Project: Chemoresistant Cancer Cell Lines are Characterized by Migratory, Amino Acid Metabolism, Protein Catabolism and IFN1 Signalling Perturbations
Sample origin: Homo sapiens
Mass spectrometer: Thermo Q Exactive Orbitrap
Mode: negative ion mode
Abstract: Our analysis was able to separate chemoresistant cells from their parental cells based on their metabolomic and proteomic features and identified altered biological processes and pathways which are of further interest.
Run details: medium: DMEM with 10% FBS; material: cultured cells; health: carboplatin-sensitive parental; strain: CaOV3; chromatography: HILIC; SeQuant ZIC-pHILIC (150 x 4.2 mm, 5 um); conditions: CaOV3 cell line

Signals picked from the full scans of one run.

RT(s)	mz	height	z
1131	196.9230	6.8e6	-
1134	129.0191	1.0e7	1
1135	173.0088	4.5e7	1
1135	205.8319	2.1e7	-
1135	203.8340	1.8e7	-
1135	296.7624	6.2e6	-
1137	294.7645	1.0e7	-
1137	207.8297	8.8e6	-
1137	292.7667	5.9e6	-
1140	223.7979	1.6e7	-
1182	579.0258	1.3e7	1
1184	89.0242	2.3e7	-
1191	89.0242	2.2e7	-
1209	89.0242	2.2e7	-
1210	191.0194	2.0e7	1
1213	159.5273	2.6e7	2
1213	320.0613	2.6e8	1
1213	302.0512	3.4e7	1
1213	641.1306	2.7e7	1
1213	216.0509	7.5e6	1
1213	240.0509	6.4e6	1
1216	89.0242	2.4e7	-
1230	89.0242	2.1e7	-
1238	89.0242	2.1e7	-
1282	89.0242	1.9e7	1
1297	89.0242	1.9e7	-
1305	145.0979	7.4e7	1
1377	173.1040	5.3e7	1
1426	89.0242	1.3e7	-
1475	89.0242	1.1e7	1
1511	89.0242	1.1e7	-
1576	89.0242	9.1e6	-
1619	134.8651	5.8e6	-
1619	132.8676	5.2e6	-
1620	223.7978	6.0e6	1
1621	214.8322	1.0e7	-
1621	212.8343	8.6e6	-
1623	303.7648	6.1e6	1
1624	94.9803	3.2e7	-
1626	306.0760	1.0e7	1
1627	96.9693	1.1e7	-
1629	89.0242	9.0e6	-
1635	114.9360	2.5e7	1
1636	203.8685	1.5e7	-
1636	205.8667	1.4e7	1
1636	166.0540	1.2e7	-
1636	294.7992	5.5e6	-
1638	199.1700	2.0e7	1
1645	225.1604	4.8e7	1
1645	513.3280	4.2e7	1
1645	451.3277	3.8e7	-
1645	255.2325	3.4e7	-
1645	740.4991	1.3e7	1
1645	283.2637	8.0e6	1
1647	89.0242	7.7e6	-
1649	739.4961	2.8e7	-
1651	677.4947	1.6e7	1
1651	89.0242	7.2e6	-
1653	487.3047	6.7e6	1
1654	227.2012	4.5e7	1
1654	452.3311	1.0e7	-
1654	256.2359	5.9e6	-
1672	89.0242	5.6e6	-
1688	89.0242	5.2e6	-
1709	96.9353	8.9e6	-
1718	96.9353	1.1e7	-
1726	96.9353	1.2e7	-
1734	205.8318	7.3e7	1
1734	203.8340	6.0e7	-
1735	98.9335	7.0e6	-
1737	185.8679	8.1e6	-
1740	96.9353	1.3e7	-
1745	207.8296	2.8e7	-
1745	187.8661	6.7e6	-
1765	96.9353	1.1e7	-
1778	96.9353	9.7e6	-
1801	96.9353	8.0e6	-
